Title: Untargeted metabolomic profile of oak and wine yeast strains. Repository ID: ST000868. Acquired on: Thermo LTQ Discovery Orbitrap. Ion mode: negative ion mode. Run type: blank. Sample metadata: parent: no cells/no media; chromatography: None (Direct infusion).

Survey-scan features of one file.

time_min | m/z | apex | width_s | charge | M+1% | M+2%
0.14 | 269.213 | 7.2e4 | 7 | - | - | -
0.14 | 311.169 | 6.2e4 | 8 | - | - | -
0.14 | 299.202 | 3.8e4 | 11 | - | - | -
0.14 | 337.206 | 1.6e5 | 8 | - | - | -
0.14 | 171.140 | 5.4e4 | 8 | - | - | -
0.14 | 699.856 | 4.8e4 | 8 | - | - | -
0.14 | 129.092 | 3.4e4 | 5 | - | - | -
0.14 | 251.097 | 3.4e4 | 5 | - | - | -
0.15 | 677.498 | 2.4e5 | 9 | 1 | 38 | -
0.15 | 297.047 | 5.7e4 | 7 | - | - | -
0.15 | 115.077 | 5.1e4 | 9 | - | - | -
0.15 | 447.135 | 3.6e4 | 8 | - | - | -
0.15 | 242.948 | 3.4e4 | 6 | - | - | -
0.15 | 236.912 | 3.4e4 | 6 | - | - | -
0.16 | 325.185 | 8.7e4 | 7 | - | - | -
0.16 | 118.943 | 5.3e4 | 9 | - | - | -
0.16 | 321.211 | 4.7e4 | 17 | - | - | -
0.16 | 90.986 | 2.9e4 | 4 | - | - | -
0.17 | 257.240 | 5.5e4 | 9 | - | - | -
0.17 | 113.059 | 4.2e4 | 7 | - | - | -
0.17 | 151.044 | 3.8e4 | 6 | - | - | -
0.17 | 186.974 | 2.7e4 | 5 | - | - | -
0.17 | 87.518 | 2.4e4 | 5 | - | - | -
0.18 | 108.997 | 3.3e5 | 6 | - | - | -
0.18 | 198.955 | 2.9e4 | 5 | - | - | -
0.19 | 100.986 | 1.4e5 | 4 | - | - | -
0.19 | 168.964 | 8.3e4 | 4 | - | - | -
0.19 | 399.747 | 3.9e4 | 6 | - | - | -
0.20 | 216.923 | 4.3e4 | 12 | - | - | -
0.21 | 195.802 | 5.4e4 | 4 | - | - | -
0.22 | 400.869 | 3.7e4 | 7 | - | - | -
0.23 | 116.963 | 6.1e4 | 3 | - | - | -
0.24 | 357.039 | 2.9e4 | 4 | - | - | -
0.25 | 236.987 | 3.2e4 | 6 | - | - | -
0.25 | 276.889 | 3.0e4 | 3 | - | - | -
0.28 | 292.954 | 3.8e4 | 8 | - | - | -
0.28 | 485.967 | 3.8e4 | 2 | - | - | -
0.28 | 182.932 | 3.8e4 | 10 | - | - | -
0.28 | 220.937 | 3.6e4 | 11 | - | - | -
0.28 | 354.867 | 3.0e4 | 6 | - | - | -
